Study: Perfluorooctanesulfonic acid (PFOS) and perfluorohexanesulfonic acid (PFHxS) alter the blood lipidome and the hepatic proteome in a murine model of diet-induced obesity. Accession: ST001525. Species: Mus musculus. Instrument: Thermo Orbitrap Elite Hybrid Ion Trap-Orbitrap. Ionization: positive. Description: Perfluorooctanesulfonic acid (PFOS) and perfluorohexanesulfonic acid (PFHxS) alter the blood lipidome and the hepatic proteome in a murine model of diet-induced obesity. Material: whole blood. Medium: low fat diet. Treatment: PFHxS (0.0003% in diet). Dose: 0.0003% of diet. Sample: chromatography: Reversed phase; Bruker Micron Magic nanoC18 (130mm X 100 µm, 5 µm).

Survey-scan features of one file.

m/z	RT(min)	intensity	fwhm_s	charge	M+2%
381.100	34.53	5.5e3	157	-	-
367.086	34.53	1.1e3	101	-	-
427.163	34.53	1.1e3	12	-	-
365.230	34.53	1.1e3	105	-	-
697.450	34.53	9.4e2	20	-	-
493.312	34.53	8.5e2	35	-	-
577.101	34.53	8.3e2	35	-	-
376.562	34.53	8.2e2	20	-	-
443.084	34.53	7.9e2	36	-	-
376.834	34.53	7.4e2	21	-	-
655.902	34.53	7.2e2	19	-	-
393.210	34.57	1.5e3	155	-	-
427.067	34.57	1.3e3	92	-	-
375.963	34.57	9.2e2	50	-	-
517.065	34.57	8.1e2	33	-	-
549.037	34.57	7.3e2	44	-	-
381.020	34.57	6.9e2	31	-	-
368.103	34.62	2.0e3	26	-	-
489.113	34.62	1.4e3	45	-	-
399.038	34.62	8.9e2	142	-	-
458.099	34.66	1.1e3	173	-	-
532.117	34.66	8.5e2	15	-	-
459.023	34.66	8.5e2	87	-	-
672.421	34.66	7.9e2	70	-	-
421.256	34.66	7.6e2	30	-	-
407.117	34.66	7.4e2	24	-	-
387.235	34.66	7.3e2	17	-	-
784.572	34.66	6.9e2	30	-	-
404.961	34.71	2.2e3	167	-	-
547.075	34.71	1.0e3	104	-	-
433.089	34.71	8.4e2	26	-	-
638.126	34.71	7.4e2	28	-	-
711.125	34.71	7.1e2	20	-	-
457.128	34.71	7.0e2	14	-	-
449.167	34.78	1.0e4	45	1	-
443.150	34.78	7.9e3	26	1	-
451.230	34.78	5.9e3	18	-	-
418.232	34.78	3.3e3	11	-	-
501.086	34.78	3.2e3	80	-	-
490.088	34.78	1.9e3	154	-	-
